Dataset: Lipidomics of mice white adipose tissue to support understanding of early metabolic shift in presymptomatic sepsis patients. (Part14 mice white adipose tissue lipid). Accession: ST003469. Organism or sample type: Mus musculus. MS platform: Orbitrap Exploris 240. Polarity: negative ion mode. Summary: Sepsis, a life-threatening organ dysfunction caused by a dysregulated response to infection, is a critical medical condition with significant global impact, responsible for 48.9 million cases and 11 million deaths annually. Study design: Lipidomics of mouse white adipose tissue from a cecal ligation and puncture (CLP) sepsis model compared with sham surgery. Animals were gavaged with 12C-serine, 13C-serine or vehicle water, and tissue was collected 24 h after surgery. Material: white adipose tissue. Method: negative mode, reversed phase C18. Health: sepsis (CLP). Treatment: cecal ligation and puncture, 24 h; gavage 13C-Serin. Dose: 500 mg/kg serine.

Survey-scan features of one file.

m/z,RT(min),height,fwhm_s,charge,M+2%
953.232,13.95,1.1e6,4,1,-
952.235,13.95,1.0e6,4,-,-
951.233,13.95,9.5e5,4,-,-
1037.233,13.95,8.0e5,4,-,-
203.074,13.95,5.9e5,4,-,-
299.044,13.95,5.8e5,4,-,-
1364.141,13.95,3.9e5,5,1,87
1272.303,13.95,3.9e5,5,-,-
1387.169,13.95,3.4e5,7,1,98
1293.200,13.95,2.9e5,7,1,-
1386.171,13.95,2.4e5,7,-,-
1261.282,13.95,2.2e5,4,-,-
1273.304,13.96,9.0e5,4,1,-
1332.162,13.96,7.8e5,7,-,-
1101.260,13.96,7.3e5,3,1,75
981.649,13.96,7.2e5,3,1,-
835.646,13.96,5.0e5,4,-,-
935.110,13.96,4.6e5,5,1,91
879.215,13.96,2.8e5,6,-,-
1361.295,13.96,2.4e5,5,-,-
508.876,13.96,2.2e5,18,-,-
311.833,13.96,2.0e5,3,-,-
1347.229,13.97,1.1e6,6,1,83
1322.273,13.97,7.4e5,5,1,-
1154.185,13.97,5.2e5,5,1,-
862.665,13.97,2.7e5,3,-,-
1162.160,13.98,5.4e5,9,-,-
1203.176,13.99,1.2e6,6,-,-
671.100,13.99,3.0e5,3,-,-
1240.143,13.99,2.3e5,3,-,-
1382.218,13.99,2.2e5,8,-,-
1305.214,13.99,1.9e5,12,1,-
1015.200,13.99,1.8e5,7,-,-
1324.108,13.99,1.5e5,3,-,-
1194.161,14.01,1.2e6,3,1,58
1183.268,14.01,8.3e5,3,1,94
1192.163,14.01,7.6e5,3,1,-
1202.193,14.01,7.5e5,3,-,-
1184.130,14.01,3.7e5,3,1,84
1212.223,14.01,3.1e5,3,1,101
1283.099,14.01,1.8e5,4,-,-
1379.218,14.01,1.8e5,9,1,-
1270.226,14.02,2.8e5,7,-,-
1182.120,14.02,2.2e5,6,1,-
951.163,14.02,1.7e5,3,-,-
858.667,14.03,5.0e5,4,1,-
757.583,14.03,3.5e5,3,1,-
1320.145,14.04,2.1e5,5,1,85
1304.216,14.04,1.6e5,14,-,-
1413.157,14.04,1.5e5,10,-,-
1154.162,14.05,1.3e6,4,1,106
507.121,14.05,1.3e6,4,1,27
1120.239,14.05,9.7e5,3,-,-
1233.262,14.05,4.7e5,3,1,-
1330.040,14.05,4.5e5,5,1,78
995.077,14.05,3.5e5,4,1,92
1328.037,14.05,2.6e5,6,1,-
1040.230,14.05,2.1e5,5,-,-
1338.068,14.05,1.8e5,5,-,-
1319.143,14.05,1.6e5,5,-,-
1146.134,14.06,1.4e6,4,1,46
1144.133,14.06,1.1e6,4,1,-
1125.209,14.06,4.8e5,4,1,96
1122.241,14.06,3.5e5,4,1,38
1339.071,14.06,2.7e5,4,1,87
875.686,14.06,2.5e5,5,-,-
805.105,14.06,2.0e5,5,-,-
789.144,14.07,1.2e6,4,1,48
1205.262,14.08,7.9e5,4,1,-
637.589,14.08,4.3e5,5,1,-
1114.228,14.08,2.4e5,6,-,-
1414.159,14.09,2.0e5,11,1,-
1291.159,14.09,1.5e5,10,1,74
221.842,14.09,1.4e5,11,-,-
720.371,14.11,4.0e5,3,1,-
1371.160,14.11,3.4e5,10,-,-
1270.072,14.13,3.3e5,4,1,65
1185.181,14.13,2.6e5,5,1,84
1268.073,14.13,2.4e5,5,1,-
207.837,14.13,2.1e5,9,-,-
225.897,14.13,1.5e5,12,-,-
1153.191,14.14,1.1e6,5,1,68
1214.128,14.14,4.9e5,5,-,-
1204.099,14.14,4.0e5,5,1,-
936.112,14.14,2.1e5,5,1,51
935.112,14.14,2.1e5,12,-,-
1225.222,14.14,1.6e5,3,1,66
1150.138,14.15,9.4e5,4,1,37
1229.204,14.15,8.8e5,5,1,-
1152.197,14.15,7.6e5,5,-,-
1148.145,14.15,6.3e5,3,1,-
1151.196,14.15,6.1e5,6,-,-
1215.129,14.15,6.1e5,5,1,-
1206.099,14.15,5.6e5,5,1,64
708.615,14.15,5.0e5,4,1,29
1139.241,14.15,3.8e5,4,1,72
1140.108,14.15,2.9e5,3,1,79
1181.206,14.15,2.4e5,5,1,52
698.586,14.15,2.2e5,3,1,-
1138.108,14.15,2.2e5,3,1,-
219.845,14.16,2.3e5,10,-,-
652.589,14.16,1.6e5,3,-,-
352.853,14.16,1.5e5,10,-,-
1319.258,14.17,4.7e5,3,1,-
995.078,14.17,2.9e5,4,1,-
1423.177,14.17,2.9e5,7,1,-
756.591,14.17,2.8e5,6,1,-
842.672,14.17,2.8e5,5,1,-
1091.126,14.17,2.4e5,3,-,-
1323.251,14.17,2.3e5,2,-,-
1345.161,14.17,2.1e5,7,-,-
205.840,14.17,2.0e5,10,-,-
1259.174,14.17,2.0e5,3,1,80
229.921,14.17,1.5e5,10,-,-
389.077,14.17,1.5e5,9,-,-
1294.148,14.17,1.5e5,6,-,-
998.075,14.17,1.5e5,3,-,-
1296.140,14.17,1.5e5,5,-,-
1243.238,14.18,6.0e5,3,1,62
1241.237,14.18,4.0e5,3,1,-
1373.175,14.18,2.2e5,7,1,52
1285.194,14.18,2.2e5,3,1,-
847.690,14.18,2.0e5,5,-,-
521.083,14.19,4.8e5,7,1,-
1143.207,14.19,2.7e5,6,1,100
1361.208,14.19,1.8e5,4,-,-
1400.181,14.20,1.2e6,5,1,-
1267.228,14.20,9.8e5,9,-,-
1146.094,14.20,5.2e5,5,1,74
1145.096,14.20,4.5e5,8,-,-
1397.303,14.20,2.9e5,3,-,-
1010.131,14.20,1.8e5,5,-,-
1190.235,14.21,9.6e5,5,1,62
1057.245,14.21,5.8e5,4,1,-
1269.227,14.21,5.4e5,6,1,26
1101.190,14.21,5.1e5,8,1,33
1335.306,14.21,2.8e5,5,1,-
671.099,14.21,2.5e5,5,-,-
1449.207,14.21,2.3e5,5,1,-
1192.100,14.21,2.0e5,3,-,-
1442.173,14.21,1.9e5,8,-,-
1418.232,14.21,1.7e5,5,-,-
1474.122,14.21,1.7e5,7,1,108
1071.167,14.21,1.6e5,5,1,-
805.193,14.21,1.6e5,5,-,-
804.196,14.21,1.6e5,7,-,-
1357.294,14.21,1.5e5,3,-,-
241.056,14.22,1.3e6,4,-,-
1025.252,14.22,1.1e6,3,1,96
203.087,14.22,1.1e6,3,-,-
1354.192,14.22,9.4e5,4,-,-
1347.323,14.22,7.8e5,4,-,-
298.047,14.22,7.3e5,3,-,-
1099.272,14.22,6.2e5,3,1,101
746.137,14.22,6.0e5,5,1,-
1357.187,14.22,5.3e5,4,-,-
1321.535,14.22,5.2e5,3,1,-
789.144,14.22,5.0e5,5,1,63
951.233,14.22,4.6e5,3,1,59
875.145,14.22,4.4e5,5,1,-
203.074,14.22,4.2e5,4,-,-
1425.239,14.22,3.8e5,5,-,-
299.044,14.22,3.7e5,4,-,-
1438.161,14.22,2.8e5,4,1,106
1366.213,14.22,2.4e5,8,-,-
201.071,14.22,2.2e5,3,-,-
970.191,14.22,2.1e5,5,-,-
1447.210,14.22,2.0e5,4,-,-
330.837,14.22,1.7e5,3,-,-
878.216,14.22,1.6e5,5,1,-
1433.321,14.22,1.6e5,4,1,-
1039.217,14.22,1.5e5,6,-,-
1348.324,14.23,1.1e6,4,1,83
1266.231,14.23,8.5e5,10,-,-
678.604,14.23,6.1e5,4,1,-
445.085,14.23,4.7e5,3,-,-
1063.653,14.23,3.2e5,5,-,-
1040.217,14.23,2.8e5,4,1,-
803.195,14.23,1.5e5,5,-,-
1420.246,14.24,9.9e5,6,1,-
849.661,14.24,4.1e5,5,1,47
1129.264,14.24,3.7e5,5,1,94
876.680,14.24,2.4e5,4,-,-
1419.229,14.24,1.6e5,4,-,-
995.665,14.26,7.3e5,5,1,-
989.647,14.26,3.0e5,4,-,-
917.648,14.26,2.5e5,5,-,-
1057.635,14.26,2.4e5,4,-,-
944.663,14.26,2.0e5,5,-,-
985.637,14.26,1.6e5,3,-,-
1462.202,14.27,3.5e5,18,1,-
1381.220,14.27,1.5e5,9,-,-
685.543,14.28,4.5e5,4,1,-
1428.115,14.28,2.5e5,24,-,-
1286.190,14.28,1.9e5,3,-,-
872.682,14.29,6.4e5,4,1,-
893.155,14.29,5.5e5,7,1,71
1361.209,14.29,5.5e5,7,1,-
1162.163,14.29,5.0e5,5,-,-
1364.210,14.29,4.8e5,7,1,-
